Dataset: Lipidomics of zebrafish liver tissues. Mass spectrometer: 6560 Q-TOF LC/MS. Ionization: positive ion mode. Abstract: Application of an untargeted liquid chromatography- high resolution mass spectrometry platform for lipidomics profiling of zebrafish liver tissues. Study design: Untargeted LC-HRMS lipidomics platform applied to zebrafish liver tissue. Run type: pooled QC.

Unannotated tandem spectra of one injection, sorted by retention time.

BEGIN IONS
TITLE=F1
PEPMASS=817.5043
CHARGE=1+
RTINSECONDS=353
60.080 5
115.074 12
125.000 8
162.957 10
184.072 100
185.076 6
676.503 6
758.417 12
759.435 17
778.472 6
817.496 20
END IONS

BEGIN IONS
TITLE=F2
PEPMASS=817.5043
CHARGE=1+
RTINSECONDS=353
184.074 100
759.443 9
817.498 42
END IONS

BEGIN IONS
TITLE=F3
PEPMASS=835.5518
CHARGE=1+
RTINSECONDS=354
71.084 8
133.083 7
184.075 14
185.074 13
207.994 19
282.050 8
385.269 7
415.037 6
429.088 7
536.966 15
563.072 10
651.532 68
695.503 100
753.525 18
END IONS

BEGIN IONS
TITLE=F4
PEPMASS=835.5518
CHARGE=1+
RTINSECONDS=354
60.045 10
93.067 15
123.115 11
177.109 5
239.143 7
353.175 18
439.292 5
651.538 100
695.501 55
753.530 11
END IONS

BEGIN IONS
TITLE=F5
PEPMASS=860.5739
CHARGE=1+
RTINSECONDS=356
184.073 9
666.036 6
778.521 3
801.439 3
802.473 4
852.554 4
860.571 100
END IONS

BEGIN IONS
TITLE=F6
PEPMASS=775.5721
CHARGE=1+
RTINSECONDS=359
86.095 10
87.045 5
184.073 100
775.574 5
END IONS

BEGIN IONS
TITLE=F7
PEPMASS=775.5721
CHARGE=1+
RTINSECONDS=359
184.073 100
603.527 20
612.601 13
END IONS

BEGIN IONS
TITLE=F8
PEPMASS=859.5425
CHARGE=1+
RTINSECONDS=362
184.071 100
185.074 21
186.074 22
675.526 8
END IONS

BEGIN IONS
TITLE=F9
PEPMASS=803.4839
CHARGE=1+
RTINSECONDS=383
179.981 38
184.074 72
206.148 16
266.998 15
353.308 32
401.224 19
414.147 25
621.485 20
663.533 100
665.370 20
717.525 55
761.448 43
776.608 20
803.487 21
END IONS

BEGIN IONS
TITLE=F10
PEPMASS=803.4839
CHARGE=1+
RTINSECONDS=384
184.075 30
341.014 30
663.536 100
787.125 28
END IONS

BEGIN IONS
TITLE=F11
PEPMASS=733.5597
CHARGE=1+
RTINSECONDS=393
60.080 8
184.074 100
733.558 45
END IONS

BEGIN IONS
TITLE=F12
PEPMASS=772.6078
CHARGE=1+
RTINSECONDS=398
86.095 11
101.096 12
132.089 5
184.073 100
185.078 15
355.066 7
563.084 6
567.521 6
605.543 8
628.532 5
631.556 28
714.508 5
772.616 20
END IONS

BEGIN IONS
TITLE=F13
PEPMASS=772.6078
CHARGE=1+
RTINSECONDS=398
184.074 100
221.081 8
475.005 7
563.070 16
592.562 7
610.573 6
631.417 11
631.558 34
653.120 15
653.804 5
654.123 12
691.153 7
END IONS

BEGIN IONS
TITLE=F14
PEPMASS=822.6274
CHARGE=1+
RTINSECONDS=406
184.074 100
186.074 12
257.222 8
281.050 14
283.047 21
356.068 13
433.078 10
464.309 9
508.099 8
566.077 9
681.573 34
810.606 10
811.610 11
812.766 13
END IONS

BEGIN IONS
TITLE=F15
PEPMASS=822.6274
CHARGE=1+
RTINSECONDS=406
146.982 10
184.071 29
356.070 5
357.064 10
430.083 6
567.065 5
678.432 10
681.574 32
764.606 4
808.580 3
810.598 10
822.638 100
END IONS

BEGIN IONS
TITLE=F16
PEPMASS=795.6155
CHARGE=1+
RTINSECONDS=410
86.095 72
164.011 12
415.041 18
612.575 20
654.554 51
655.570 100
736.570 29
END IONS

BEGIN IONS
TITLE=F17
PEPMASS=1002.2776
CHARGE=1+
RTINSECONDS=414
73.046 12
343.014 9
371.098 20
372.103 12
373.096 11
379.164 21
419.036 18
429.088 10
432.081 16
433.078 19
447.120 11
489.361 12
729.429 10
1002.270 100
END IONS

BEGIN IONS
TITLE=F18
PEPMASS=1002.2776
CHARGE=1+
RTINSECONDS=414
343.013 7
371.097 7
372.090 10
373.096 4
430.088 9
431.084 10
447.116 13
448.137 6
449.112 7
522.138 4
523.160 4
618.502 13
656.498 5
1002.265 100
END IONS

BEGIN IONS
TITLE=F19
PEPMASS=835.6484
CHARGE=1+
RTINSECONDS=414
71.074 45
86.095 29
146.982 13
153.127 37
184.072 100
343.019 11
355.071 15
415.030 14
652.600 28
653.626 18
776.597 48
777.463 15
777.535 21
777.591 20
END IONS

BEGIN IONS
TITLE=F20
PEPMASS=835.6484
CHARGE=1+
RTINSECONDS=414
186.079 43
375.288 29
402.020 24
417.026 27
417.062 24
429.089 25
565.074 50
577.367 37
638.091 12
651.538 29
776.590 100
END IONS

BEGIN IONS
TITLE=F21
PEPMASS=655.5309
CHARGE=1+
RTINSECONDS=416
638.489 5
655.526 100
END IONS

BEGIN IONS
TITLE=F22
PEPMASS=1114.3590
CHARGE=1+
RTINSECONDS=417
73.044 14
221.081 12
261.129 11
281.049 51
295.101 41
355.070 100
356.067 18
371.099 73
429.087 87
445.126 22
503.108 13
519.138 15
608.985 13
947.210 16
END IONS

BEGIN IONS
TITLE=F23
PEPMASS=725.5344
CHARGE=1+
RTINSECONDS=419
117.093 6
397.114 5
548.465 19
643.528 62
644.527 100
709.415 12
END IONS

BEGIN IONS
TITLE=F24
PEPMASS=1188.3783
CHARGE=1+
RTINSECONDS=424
221.087 20
281.050 43
355.068 100
357.066 16
371.098 37
372.107 20
429.092 45
445.118 41
503.110 17
792.824 13
1005.190 8
1096.258 10
1111.300 14
1188.370 20
END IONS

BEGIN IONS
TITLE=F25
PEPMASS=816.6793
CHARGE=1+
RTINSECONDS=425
184.073 100
185.075 7
END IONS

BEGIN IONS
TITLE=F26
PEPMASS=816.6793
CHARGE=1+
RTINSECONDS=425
184.072 100
185.077 9
328.080 4
430.083 5
636.633 18
654.642 14
655.645 7
798.661 5
END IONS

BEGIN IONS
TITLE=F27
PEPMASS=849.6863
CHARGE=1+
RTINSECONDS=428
184.074 94
369.085 18
369.371 100
518.392 24
666.602 32
731.495 9
790.611 28
849.679 54
END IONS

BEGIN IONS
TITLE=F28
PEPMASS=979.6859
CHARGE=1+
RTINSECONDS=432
73.046 7
147.065 10
207.031 8
221.085 51
267.000 5
281.050 90
295.104 21
341.018 26
355.070 74
369.123 15
415.036 11
429.089 100
489.055 5
503.107 75
END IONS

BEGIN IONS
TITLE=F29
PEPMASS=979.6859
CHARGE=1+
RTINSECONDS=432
147.064 12
207.032 9
221.084 45
281.052 67
295.104 14
341.018 12
355.070 73
369.122 8
429.088 100
503.109 97
947.221 5
963.246 12
END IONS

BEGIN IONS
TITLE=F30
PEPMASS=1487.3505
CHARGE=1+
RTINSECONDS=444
207.032 18
341.018 36
355.069 100
356.067 19
369.125 36
371.099 26
400.986 15
415.037 18
429.090 28
430.085 55
445.119 30
503.109 35
504.104 22
566.083 21
END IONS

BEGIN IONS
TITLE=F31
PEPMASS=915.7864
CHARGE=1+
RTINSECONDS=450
215.177 56
285.222 46
333.245 14
356.076 15
596.471 62
597.486 100
616.433 27
617.511 47
618.526 22
621.472 23
657.585 18
898.750 59
899.706 31
899.751 37
END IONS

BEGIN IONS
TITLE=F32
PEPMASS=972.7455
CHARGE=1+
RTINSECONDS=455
549.495 58
588.537 50
644.482 59
723.521 46
915.685 23
937.812 13
956.782 100
END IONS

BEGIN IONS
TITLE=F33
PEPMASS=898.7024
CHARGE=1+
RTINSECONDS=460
93.068 59
179.179 37
215.180 15
261.225 26
266.255 19
597.485 15
598.500 33
600.510 78
601.517 100
625.523 34
737.126 18
881.744 19
882.722 23
898.694 36
END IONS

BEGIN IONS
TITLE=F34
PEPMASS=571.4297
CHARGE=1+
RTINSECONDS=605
83.085 23
89.058 100
133.084 31
223.144 17
253.196 33
536.417 17
571.426 6
END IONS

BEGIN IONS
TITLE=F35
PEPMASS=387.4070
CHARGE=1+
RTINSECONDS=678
91.054 93
296.332 100
END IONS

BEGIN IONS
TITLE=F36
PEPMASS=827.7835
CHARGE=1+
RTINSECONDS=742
429.318 14
477.249 18
553.513 100
554.512 10
END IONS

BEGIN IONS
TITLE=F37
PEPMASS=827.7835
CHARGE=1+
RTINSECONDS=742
553.514 100
767.478 20
810.478 11
827.778 9
END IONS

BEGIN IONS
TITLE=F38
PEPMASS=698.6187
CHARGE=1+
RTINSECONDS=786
71.086 78
109.900 100
111.114 39
375.293 28
429.312 41
END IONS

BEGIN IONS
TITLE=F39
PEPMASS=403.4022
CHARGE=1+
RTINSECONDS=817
296.331 81
403.397 100
END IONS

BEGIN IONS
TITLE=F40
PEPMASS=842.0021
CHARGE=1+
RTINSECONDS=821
104.992 17
186.994 28
202.970 10
268.999 100
351.001 13
388.390 6
433.007 78
515.005 63
620.982 15
679.022 4
783.487 8
END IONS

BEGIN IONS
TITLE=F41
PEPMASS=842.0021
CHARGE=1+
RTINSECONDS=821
268.996 10
433.004 26
515.008 100
597.011 25
679.017 26
696.969 5
761.017 7
END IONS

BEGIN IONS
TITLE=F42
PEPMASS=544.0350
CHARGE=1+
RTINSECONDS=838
298.020 22
299.012 100
392.985 12
474.999 5
END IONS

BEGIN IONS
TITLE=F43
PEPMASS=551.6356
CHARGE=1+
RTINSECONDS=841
298.348 9
433.006 6
468.978 5
491.956 10
551.630 100
END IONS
